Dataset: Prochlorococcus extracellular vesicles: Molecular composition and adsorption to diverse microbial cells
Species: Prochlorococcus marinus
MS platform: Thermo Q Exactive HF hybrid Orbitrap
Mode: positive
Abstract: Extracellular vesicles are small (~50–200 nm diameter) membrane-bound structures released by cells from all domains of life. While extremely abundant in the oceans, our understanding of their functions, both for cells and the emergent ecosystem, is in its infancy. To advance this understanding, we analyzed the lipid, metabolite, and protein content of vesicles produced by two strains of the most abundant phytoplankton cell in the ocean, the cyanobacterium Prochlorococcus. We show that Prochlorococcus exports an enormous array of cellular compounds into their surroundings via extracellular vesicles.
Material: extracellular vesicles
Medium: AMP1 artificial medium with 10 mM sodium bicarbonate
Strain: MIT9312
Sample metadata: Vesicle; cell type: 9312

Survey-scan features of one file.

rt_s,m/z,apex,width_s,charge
260,244.264,1.3e6,10,1
296,144.927,8.5e5,128,-
299,258.170,1.0e6,23,1
306,141.113,6.7e7,310,-
310,383.153,8.6e5,26,-
320,536.166,1.3e6,4,1
320,171.149,8.0e5,8,1
322,100.113,5.8e5,489,1
327,250.988,3.6e6,355,-
327,312.041,9.6e5,371,-
333,265.003,1.4e6,339,-
337,128.954,2.3e6,88,-
351,391.094,7.0e5,156,-
364,134.118,1.6e6,36,1
401,132.102,4.2e6,339,-
416,118.123,1.3e6,16,1
438,144.102,1.9e6,17,1
438,95.061,1.2e6,166,-
450,172.116,5.8e5,218,-
453,153.077,7.0e5,42,1
457,142.117,5.4e6,195,-
457,112.087,3.3e6,182,1
457,194.118,2.3e6,261,-
457,130.123,1.5e6,135,-
457,225.207,7.0e5,168,-
459,104.071,2.8e6,212,1
464,171.113,6.2e6,220,-
465,139.050,8.2e5,15,1
466,133.099,7.6e5,24,1
468,164.067,4.6e6,88,-
468,139.018,6.6e5,75,1
468,166.064,6.3e5,81,-
470,123.041,1.5e6,82,-
471,85.077,9.2e5,149,-
475,141.113,8.3e7,195,-
475,118.086,1.5e7,96,1
475,142.111,1.2e6,195,-
476,222.112,3.5e6,247,1
517,182.140,9.5e5,159,-
519,213.098,1.8e6,110,1
524,158.154,1.8e6,22,1
526,122.081,4.5e6,11,1
529,212.095,2.5e7,111,-
576,178.123,5.0e6,17,1
583,97.076,6.3e5,5,-
591,97.076,7.0e5,23,-
602,242.222,5.9e5,12,1
606,111.092,6.9e5,4,-
606,87.092,6.7e5,3,-
612,552.060,1.9e6,72,-
612,554.057,1.5e6,72,1
613,446.054,3.8e6,88,-
613,712.068,2.4e6,78,-
613,716.061,1.8e6,80,-
613,710.071,1.2e6,72,-
613,605.063,8.2e5,68,-
613,875.072,6.4e5,48,-
616,550.063,7.9e5,72,-
619,340.047,4.2e6,95,-
619,499.057,2.7e6,79,-
619,553.059,1.7e6,72,-
619,660.064,9.1e5,78,-
619,607.060,8.5e5,68,-
619,658.067,8.4e5,78,-
619,874.073,7.6e5,48,-
619,389.056,6.9e5,89,-
619,872.076,6.0e5,48,-
620,713.067,2.6e7,89,1
620,711.070,2.2e7,89,-
620,717.061,1.2e7,89,1
620,709.073,1.1e7,89,-
620,707.076,2.6e6,89,-
620,501.054,2.0e6,78,-
620,391.053,1.6e6,83,-
620,442.059,1.2e6,84,-
620,503.051,9.9e5,78,-
620,450.048,8.9e5,82,-
620,873.075,6.6e5,49,-
621,336.053,2.6e6,96,-
621,148.106,1.6e6,31,1
621,287.044,1.0e6,80,-
621,283.050,9.0e5,83,-
621,181.038,5.7e5,91,-
622,497.060,2.1e6,78,-
622,662.061,6.6e5,80,-
623,285.047,1.4e6,83,-
623,395.047,8.5e5,81,-
623,495.063,7.5e5,78,-
624,338.050,5.0e6,95,-
624,177.043,1.7e6,92,-
627,444.057,3.2e6,88,-
627,448.051,2.3e6,83,-
627,342.044,1.8e6,95,-
627,721.055,1.7e6,89,-
627,179.040,1.7e6,88,-
627,393.050,1.6e6,83,-
627,551.061,1.1e6,72,-
627,556.054,5.7e5,67,1
630,194.010,3.6e6,47,1
630,198.004,7.3e5,44,-
631,198.010,3.7e6,28,1
632,289.929,5.8e5,8,1
634,182.033,6.2e6,17,1
637,240.023,6.0e5,22,1
638,194.118,1.3e6,409,1
641,87.092,1.6e6,4,-
641,111.092,6.8e5,35,-
642,171.113,3.8e6,64,-
646,104.071,1.9e6,73,-
646,100.113,9.7e5,23,1
652,164.067,2.9e7,153,1
652,181.031,1.8e6,142,-
652,151.035,1.3e6,152,1
652,124.041,1.2e6,153,-
652,239.021,5.7e5,27,-
653,199.041,1.2e6,142,-
654,123.041,9.4e6,153,1
654,128.118,6.6e5,87,-
656,192.062,1.2e6,152,-
657,142.117,2.2e6,413,-
657,197.008,1.0e6,141,-
665,93.074,2.2e6,9,1
666,141.113,3.3e7,438,-
686,132.102,2.0e6,754,-
694,112.087,1.5e6,762,-
707,94.046,1.1e6,825,-
709,114.559,6.8e5,737,-
713,178.123,1.2e6,103,-
747,157.170,1.3e6,59,-
762,87.092,1.9e6,5,-
763,111.092,1.5e6,5,-
772,180.044,2.5e6,152,-
776,139.018,3.8e6,152,-
777,141.051,1.6e6,155,-
781,312.041,7.0e5,40,-
787,116.082,1.5e6,42,-
803,100.087,1.7e6,44,1
806,103.087,9.5e5,39,-
812,265.003,1.1e6,115,-
812,316.961,9.6e5,217,-
812,416.860,6.2e5,102,-
812,292.014,6.0e5,132,-
818,250.988,2.9e6,141,-
819,522.203,1.9e6,23,1
832,415.885,1.3e6,136,-
832,430.862,5.8e5,170,-
837,302.980,1.2e6,192,-
837,140.011,9.2e5,88,1
838,357.934,1.1e7,147,1
838,414.884,9.8e6,145,-
838,416.882,1.3e6,126,1
846,116.011,7.9e5,17,-
847,300.974,8.0e5,10,1
853,316.907,6.5e5,145,-
859,300.983,8.6e6,193,-
859,373.911,1.0e6,172,-
859,259.957,6.4e5,188,-
863,301.985,1.3e6,191,-
865,684.256,1.1e6,22,1
877,379.916,7.5e5,175,-
896,119.082,5.9e5,8,-
900,420.930,7.8e5,250,-
909,221.017,8.7e5,231,1
909,477.880,8.4e5,235,-
912,245.034,7.0e5,232,-
918,436.866,6.8e5,158,-
922,86.072,4.2e6,53,-
925,244.033,5.2e6,234,-
925,246.031,7.5e5,233,-
932,204.007,9.6e5,243,-
934,203.007,8.4e6,242,-
935,260.011,9.2e5,245,-
937,205.004,1.2e6,241,-
957,218.984,9.8e5,259,-
978,534.830,7.3e5,216,-
980,103.087,1.1e6,6,-
980,119.082,7.1e5,4,-
1029,192.062,9.8e5,448,-
1033,151.035,1.1e6,435,-
1034,164.067,2.9e7,460,-
1034,260.997,7.5e5,254,-
1035,125.038,1.3e6,442,-
1042,166.064,4.3e6,452,1
1043,141.051,1.9e6,445,-
1043,199.041,9.3e5,204,-
1044,123.040,9.3e6,452,1
1044,165.068,2.9e6,460,-
1046,181.031,1.1e6,191,-
1056,197.008,8.7e5,206,-
1070,87.092,6.5e5,8,-
1080,104.082,6.6e5,58,-
1083,139.018,4.3e6,403,-
1083,182.077,7.4e5,441,1
1084,180.044,3.1e6,407,-
1118,119.082,1.0e6,5,-
1123,103.087,1.9e6,4,-
1123,119.082,1.4e6,4,-
1123,85.077,1.3e6,5,-
1155,119.082,6.3e5,8,-
1242,103.087,1.4e6,8,1
1247,114.103,1.9e6,4,-
1247,111.092,7.2e5,8,-
1247,145.097,5.9e5,4,-
1253,119.082,9.8e5,9,-
1258,214.090,1.7e6,178,-
1262,98.072,3.7e6,764,1
1262,110.072,1.4e6,536,-
1263,122.071,1.4e6,541,-
1265,114.103,6.4e5,4,-
1270,124.087,7.7e5,780,-
1284,357.934,1.8e6,145,-
1290,114.103,8.2e5,5,-
1293,414.884,1.4e6,117,-
1298,118.086,6.4e6,755,-
1298,114.103,2.1e6,4,-
1298,111.092,7.6e5,4,-
1298,113.071,5.9e5,495,-
1301,114.092,9.5e5,732,-
1303,88.076,6.2e5,763,-
1310,103.087,1.8e6,5,1
1310,119.082,1.5e6,5,-
1310,85.077,1.3e6,7,1
1312,222.112,2.4e6,759,-
1315,97.077,1.1e6,776,-
1316,101.071,1.3e6,239,1
1320,99.056,7.3e5,500,-
1331,379.916,6.5e5,186,-
1337,114.103,3.4e6,3,-
1337,140.082,1.3e6,348,1
1337,111.092,9.7e5,4,-
1337,145.097,8.2e5,4,-
1337,126.066,7.3e5,316,-
1337,127.087,6.8e5,15,-
1357,103.087,1.9e6,4,1
1357,119.082,1.4e6,4,-
1372,242.999,1.0e6,51,1
1376,262.907,1.8e6,33,-
1376,122.006,1.3e6,36,1
1376,163.033,1.2e6,29,1
1376,223.954,1.2e6,17,1
1377,222.920,1.1e6,11,1
1378,142.948,7.9e6,15,-
1378,244.902,1.0e6,10,1
1378,284.888,9.3e5,10,-
1378,203.956,5.9e5,16,-
1379,183.975,4.3e6,15,1
1379,161.999,1.2e6,16,1
1379,144.927,1.1e6,15,-
1380,120.972,1.7e6,17,1
1380,202.922,9.6e5,21,-
1380,306.871,9.0e5,10,-
1380,328.885,7.4e5,10,1
1381,164.930,1.4e7,16,-
1381,186.912,5.6e6,21,-
1381,186.944,4.0e6,16,1
1381,248.912,1.1e6,16,-
1381,160.965,6.1e5,16,-
1382,204.922,6.0e6,18,-
1382,310.912,1.4e6,16,-
1382,245.949,8.5e5,14,-
1383,226.936,3.5e6,21,1
1383,205.956,1.1e6,18,-
1383,332.894,6.5e5,17,-
1384,226.904,9.4e6,23,-
1384,268.893,7.4e5,14,-
1384,310.887,6.1e5,20,-
1384,266.897,6.7e6,24,-
1384,292.908,3.5e6,22,1
1384,332.868,2.6e6,26,-
1384,358.880,2.0e6,28,1
1384,438.859,1.4e6,25,-
1384,270.894,1.3e6,19,-
1384,376.858,1.0e6,25,-
1384,372.893,5.9e5,22,-
1385,584.842,1.6e6,23,-
1385,398.872,1.5e6,21,-
1385,354.877,9.1e5,22,-
1386,482.823,1.8e6,30,-
1386,500.859,1.5e6,22,-
1386,398.840,1.5e6,28,-
1386,690.806,1.3e6,34,1
1387,668.824,1.4e6,31,-
1387,544.824,1.3e6,31,-
1387,774.788,7.4e5,26,-
1388,522.841,1.2e6,25,-
1388,522.815,1.2e6,35,-
1388,588.788,9.7e5,45,-
1388,752.806,9.0e5,26,-
1388,570.809,7.4e5,36,1
1388,716.734,6.7e5,47,-
1389,464.844,1.9e6,25,1
1389,460.841,1.8e6,33,-
1389,416.877,1.2e6,22,-
1389,562.860,1.0e6,19,-
1389,606.823,9.8e5,25,-
1389,416.851,7.7e5,26,-
1389,836.790,7.0e5,25,-
1389,332.901,6.2e5,24,-
1392,676.773,6.1e5,33,-
1393,650.788,7.8e5,28,-
1393,694.753,7.8e5,33,-
1393,628.805,7.5e5,33,-
1397,103.087,1.7e6,4,-
1397,119.082,1.6e6,3,-
1397,85.077,1.3e6,4,-
1398,83.061,2.4e6,21,-
1399,448.864,1.2e6,70,-
1399,672.769,7.3e5,28,-
1401,106.972,2.4e6,25,-
1402,554.825,8.5e5,53,-
1405,408.869,1.6e6,72,-
1406,185.115,9.1e5,41,-
1406,85.077,9.0e5,4,-
1407,253.932,6.1e5,73,-
1408,340.882,5.5e7,73,-
1408,552.810,2.2e7,69,-
1408,314.903,1.9e7,73,-
1408,508.847,1.0e7,71,-
1408,530.829,8.7e6,68,1
1408,614.811,8.4e6,67,-
1408,526.833,3.6e6,67,1
1408,235.921,3.1e6,75,-
1408,302.905,2.5e6,76,-
1408,717.833,1.9e6,68,1
1408,875.775,1.4e6,46,-
1408,655.833,1.3e6,71,-
1408,751.775,1.2e6,43,-
1408,594.804,8.5e5,62,-
1408,426.868,7.1e5,71,-
1408,448.849,6.1e5,19,-
1409,319.903,1.7e6,72,-
1409,605.793,1.5e6,26,-
1409,822.742,1.0e6,46,-
1409,888.707,8.5e5,52,-
1409,645.811,7.9e5,27,-
1409,832.314,7.1e5,29,-
1409,700.767,1.1e6,47,-
1409,404.886,7.8e5,70,-
1409,780.836,5.7e5,60,-
1410,862.813,5.0e6,66,-
1410,801.815,1.9e6,67,-
1411,811.803,3.2e6,56,-
1411,696.820,1.2e6,32,-
1411,253.962,9.3e5,74,-
1411,885.296,8.4e5,56,-
1411,817.721,8.1e5,32,-
1411,728.323,6.9e5,11,-
1412,592.829,9.0e6,69,-
1412,837.729,1.9e6,45,-
1412,381.878,1.6e6,71,-
1412,514.834,1.1e6,67,-
1412,687.802,8.6e5,42,-
1413,727.821,2.3e6,49,-
1413,864.783,2.3e6,46,-
1413,780.801,1.8e6,41,1
1413,813.775,1.6e6,34,-
1413,824.764,1.3e6,29,1
1413,844.724,1.3e6,46,-
1413,855.766,1.2e6,46,1
1413,753.748,1.1e6,43,-
1413,667.793,1.1e6,41,-
1413,762.766,1.0e6,44,-
1413,812.304,9.0e5,40,2
1413,890.709,8.1e5,29,-
1413,888.742,6.5e5,10,-
1413,879.720,6.0e5,14,-
1414,842.803,4.4e6,54,1
1414,848.721,1.7e6,45,1
1414,870.703,1.7e6,46,-
1414,625.788,1.5e6,42,-
1414,793.766,1.4e6,35,-
1414,866.758,1.1e6,46,-
1414,877.748,9.3e5,30,-
1414,806.728,7.1e5,16,-
1415,846.749,7.2e5,49,-
1416,665.820,9.6e5,46,-
1416,770.313,7.5e5,31,-
1417,685.829,1.5e6,47,-
1417,795.739,1.0e6,43,-
1417,637.797,7.9e5,55,-
1417,699.799,7.6e5,63,-
1418,553.814,1.6e6,66,-
1418,886.761,9.5e5,23,-
1418,488.843,7.8e5,71,-
1418,790.322,6.7e5,32,-
1418,254.932,6.0e5,52,-
1418,142.967,7.0e5,77,-
1419,835.758,1.2e6,41,-
1420,801.313,9.8e5,38,1
1421,128.954,4.9e8,78,1
1421,234.918,1.2e8,76,-
1421,446.846,3.2e7,71,-
1421,208.938,3.0e7,76,-
1421,844.775,2.9e6,54,-
1421,527.887,2.8e6,72,-
1421,342.898,1.4e6,75,-
1421,815.748,1.3e6,47,-
1421,771.784,1.1e6,39,-
1421,740.783,1.1e6,29,-
1421,765.742,9.1e5,44,1
